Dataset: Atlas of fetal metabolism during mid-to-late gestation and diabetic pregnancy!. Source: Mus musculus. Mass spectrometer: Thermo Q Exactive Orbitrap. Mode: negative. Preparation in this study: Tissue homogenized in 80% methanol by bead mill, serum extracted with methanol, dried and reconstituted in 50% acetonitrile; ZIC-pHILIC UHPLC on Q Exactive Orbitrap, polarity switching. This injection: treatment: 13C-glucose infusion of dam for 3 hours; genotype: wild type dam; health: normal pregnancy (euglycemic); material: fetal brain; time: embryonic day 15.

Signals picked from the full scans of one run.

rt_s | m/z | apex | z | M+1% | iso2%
96 | 270.2069 | 9.1e4 | - | - | -
96 | 90.9519 | 8.9e4 | - | - | -
96 | 486.3980 | 8.8e4 | - | - | -
96 | 804.5741 | 8.7e4 | - | - | -
96 | 241.1801 | 8.6e4 | - | - | -
96 | 373.2589 | 8.2e4 | - | - | -
96 | 335.1859 | 8.1e4 | - | - | -
96 | 225.1851 | 7.9e4 | - | - | -
96 | 358.2412 | 7.7e4 | - | - | -
96 | 315.2168 | 7.1e4 | - | - | -
96 | 281.2130 | 6.3e4 | - | - | -
96 | 778.5581 | 6.1e4 | - | - | -
96 | 343.2490 | 6.1e4 | - | - | -
96 | 373.2945 | 6.0e4 | - | - | -
96 | 278.2987 | 5.9e4 | - | - | -
96 | 273.2066 | 4.1e4 | - | - | -
99 | 265.1073 | 2.5e5 | - | - | -
99 | 385.1648 | 2.4e5 | - | - | -
99 | 412.1880 | 2.4e5 | - | - | -
99 | 871.5874 | 2.1e5 | 1 | 48 | -
99 | 227.1658 | 2.0e5 | - | - | -
99 | 255.1908 | 2.0e5 | - | - | -
99 | 283.1350 | 1.8e5 | - | - | -
99 | 244.1368 | 1.7e5 | - | - | -
99 | 485.1729 | 1.6e5 | - | - | -
99 | 336.3264 | 1.6e5 | 1 | 36 | -
99 | 294.2428 | 1.6e5 | - | - | -
99 | 70.0660 | 1.5e5 | - | - | -
99 | 340.2482 | 1.4e5 | - | - | -
99 | 169.1219 | 8.4e4 | - | - | -
99 | 464.3135 | 8.2e4 | - | - | -
99 | 285.2060 | 8.2e4 | - | - | -
99 | 800.5607 | 7.2e4 | 1 | 64 | -
99 | 329.2323 | 7.2e4 | - | - | -
99 | 485.9974 | 6.4e4 | - | - | -
99 | 240.0584 | 6.3e4 | - | - | -
99 | 546.9390 | 6.3e4 | - | - | -
99 | 322.2382 | 6.0e4 | - | - | -
99 | 778.5217 | 5.7e4 | - | - | -
99 | 182.9286 | 5.1e4 | - | - | -
99 | 428.1830 | 4.9e4 | - | - | -
102 | 280.2844 | 1.6e5 | - | - | -
102 | 283.2148 | 1.3e5 | - | - | -
102 | 198.1851 | 1.2e5 | - | - | -
102 | 599.3186 | 1.2e5 | - | - | -
102 | 401.1593 | 1.1e5 | - | - | -
102 | 253.1440 | 1.1e5 | - | - | -
102 | 211.1329 | 1.1e5 | - | - | -
102 | 580.3237 | 1.0e5 | - | - | -
102 | 276.2328 | 9.9e4 | - | - | -
102 | 280.3303 | 9.7e4 | - | - | -
102 | 255.3442 | 9.5e4 | - | - | -
102 | 462.2982 | 9.4e4 | - | - | -
102 | 213.1486 | 8.8e4 | - | - | -
102 | 286.2732 | 8.0e4 | - | - | -
102 | 227.1279 | 7.7e4 | - | - | -
102 | 227.2941 | 7.7e4 | - | - | -
102 | 421.1544 | 7.0e4 | - | - | -
105 | 478.2922 | 2.4e5 | 1 | 31 | -
105 | 155.1063 | 2.0e5 | - | - | -
105 | 436.2819 | 1.8e5 | - | - | -
105 | 409.2347 | 1.7e5 | - | - | -
105 | 270.1161 | 1.2e5 | - | - | -
105 | 604.3235 | 1.0e5 | - | - | -
105 | 185.1170 | 9.7e4 | - | - | -
105 | 306.2063 | 8.5e4 | - | - | -
105 | 280.2983 | 7.0e4 | - | - | -
105 | 896.5964 | 6.9e4 | - | - | -
105 | 210.1489 | 6.3e4 | - | - | -
105 | 824.5812 | 5.4e4 | - | - | -
105 | 769.5289 | 5.4e4 | - | - | -
105 | 223.0273 | 4.9e4 | - | - | -
105 | 305.2222 | 3.6e4 | - | - | -
108 | 554.3073 | 2.2e5 | 1 | 33 | -
108 | 280.2084 | 2.0e5 | - | - | -
108 | 326.2327 | 1.9e5 | - | - | -
108 | 343.1904 | 1.6e5 | - | - | -
108 | 242.1754 | 1.4e5 | - | - | -
108 | 280.3924 | 1.4e5 | - | - | -
108 | 141.0906 | 9.9e4 | - | - | -
108 | 465.1429 | 8.8e4 | - | - | -
108 | 184.8932 | 5.6e4 | - | - | -
108 | 324.2172 | 4.9e4 | - | - | -
108 | 763.5585 | 4.9e4 | - | - | -
108 | 184.1330 | 4.7e4 | - | - | -
108 | 750.5400 | 4.3e4 | - | - | -
111 | 170.1173 | 2.0e5 | - | - | -
111 | 528.2919 | 1.5e5 | 1 | 32 | -
111 | 232.0681 | 9.6e4 | - | - | -
111 | 257.1386 | 7.5e4 | - | - | -
111 | 143.0699 | 7.1e4 | - | - | -
111 | 213.1121 | 6.3e4 | - | - | -
113 | 345.2060 | 1.0e5 | - | - | -
113 | 173.1170 | 9.1e4 | - | - | -
113 | 145.1219 | 7.7e4 | - | - | -
113 | 313.1188 | 7.6e4 | - | - | -
113 | 145.0856 | 6.6e4 | - | - | -
113 | 156.1016 | 3.8e4 | - | - | -
117 | 213.1597 | 2.2e5 | - | - | -
117 | 183.1014 | 1.4e5 | - | - | -
117 | 171.1014 | 1.4e5 | - | - | -
117 | 164.9767 | 1.3e5 | - | - | -
117 | 127.0750 | 7.5e4 | - | - | -
117 | 218.0482 | 6.5e4 | - | - | -
117 | 185.0265 | 6.3e4 | - | - | -
117 | 175.0962 | 4.6e4 | - | - | -
117 | 917.4752 | 4.1e4 | - | - | -
117 | 99.0436 | 3.4e4 | - | - | -
119 | 157.0856 | 1.8e5 | - | - | -
119 | 233.1020 | 1.4e5 | - | - | -
119 | 378.2400 | 1.2e5 | - | - | -
119 | 243.1595 | 1.1e5 | - | - | -
119 | 140.0702 | 1.0e5 | - | - | -
119 | 214.1437 | 1.0e5 | - | - | -
119 | 173.0806 | 1.0e5 | - | - | -
119 | 226.1075 | 9.7e4 | - | - | -
119 | 201.1120 | 8.8e4 | - | - | -
119 | 185.0805 | 8.3e4 | - | - | -
119 | 169.0857 | 7.8e4 | - | - | -
119 | 215.0914 | 6.1e4 | - | - | -
119 | 227.0915 | 5.6e4 | - | - | -
119 | 187.0963 | 5.4e4 | - | - | -
119 | 201.0756 | 5.3e4 | - | - | -
119 | 170.0809 | 5.1e4 | - | - | -
119 | 213.0764 | 4.7e4 | - | - | -
119 | 152.0703 | 4.1e4 | - | - | -
119 | 216.1230 | 4.0e4 | - | - | -
123 | 182.9551 | 1.3e5 | - | - | -
123 | 145.0491 | 1.2e5 | - | - | -
125 | 191.1015 | 5.9e4 | - | - | -
125 | 156.0653 | 5.4e4 | - | - | -
125 | 310.1288 | 3.9e4 | - | - | -
125 | 151.0385 | 3.4e4 | - | - | -
129 | 115.0385 | 2.0e5 | - | - | -
129 | 237.0904 | 9.4e4 | - | - | -
129 | 118.0494 | 5.3e4 | - | - | -
129 | 143.9142 | 3.6e4 | - | - | -
129 | 126.0004 | 2.8e4 | - | - | -
129 | 271.0940 | 2.2e4 | - | - | -
129 | 192.1018 | 1.6e4 | - | - | -
132 | 665.2998 | 1.2e5 | 1 | 36 | -
132 | 178.0496 | 4.8e4 | - | - | -
132 | 103.0750 | 3.7e4 | - | - | -
132 | 200.0377 | 3.2e4 | - | - | -
132 | 96.0076 | 3.0e4 | - | - | -
135 | 149.0263 | 8.3e4 | - | - | -
135 | 121.0224 | 7.9e4 | - | - | -
135 | 102.0626 | 3.6e4 | - | - | -
135 | 171.1125 | 3.0e4 | - | - | -
135 | 160.0237 | 1.9e4 | - | - | -
138 | 121.0459 | 6.6e4 | - | - | -
138 | 184.9513 | 4.4e4 | - | - | -
138 | 210.0794 | 2.5e4 | - | - | -
138 | 184.9944 | 1.5e4 | - | - | -
141 | 296.0813 | 1.2e5 | - | - | -
141 | 77.0380 | 5.3e4 | - | - | -
141 | 876.5188 | 2.1e4 | - | - | -
141 | 164.0339 | 1.6e4 | - | - | -
141 | 145.0855 | 1.6e4 | - | - | -
145 | 121.0628 | 1.9e5 | - | - | -
145 | 146.0267 | 1.2e5 | - | - | -
145 | 121.0412 | 1.1e5 | - | - | -
145 | 121.0316 | 8.4e4 | - | - | -
145 | 361.0449 | 6.7e4 | - | - | -
145 | 121.0093 | 5.6e4 | - | - | -
145 | 727.3709 | 4.1e4 | - | - | -
145 | 231.1341 | 3.5e4 | - | - | -
145 | 99.0436 | 3.3e4 | - | - | -
148 | 121.0641 | 1.8e5 | - | - | -
148 | 120.9937 | 1.4e5 | - | - | -
148 | 183.0299 | 1.3e5 | - | - | -
148 | 188.9852 | 6.6e4 | - | - | -
148 | 232.1180 | 5.0e4 | - | - | -
148 | 411.1872 | 4.2e4 | - | - | -
148 | 127.0498 | 3.1e4 | - | - | -
148 | 116.0703 | 2.1e4 | - | - | -
148 | 220.1458 | 1.8e4 | - | - | -
151 | 241.0820 | 2.2e5 | 1 | 16 | -
151 | 242.9819 | 1.9e5 | - | - | -
151 | 182.9364 | 1.5e5 | - | - | -
151 | 184.9667 | 7.3e4 | - | - | -
151 | 121.0109 | 5.5e4 | - | - | -
151 | 277.0587 | 5.5e4 | - | - | -
151 | 121.0370 | 4.7e4 | - | - | -
151 | 114.9348 | 3.8e4 | - | - | -
151 | 133.0856 | 2.9e4 | - | - | -
151 | 479.2130 | 2.0e4 | - | - | -
151 | 279.0557 | 1.9e4 | - | - | -
151 | 285.0720 | 1.6e4 | - | - | -
154 | 121.0388 | 1.6e5 | - | - | -
154 | 130.9296 | 4.7e4 | - | - | -
154 | 182.9797 | 3.8e4 | - | - | -
154 | 257.0770 | 3.7e4 | - | - | -
154 | 132.8663 | 3.0e4 | - | - | -
154 | 137.9852 | 1.5e4 | - | - | -
154 | 72.9683 | 1.3e4 | - | - | -
158 | 121.0431 | 1.7e5 | - | - | -
158 | 210.0066 | 9.4e4 | - | - | -
158 | 304.0777 | 7.5e4 | - | - | -
158 | 116.9270 | 4.8e4 | - | - | -
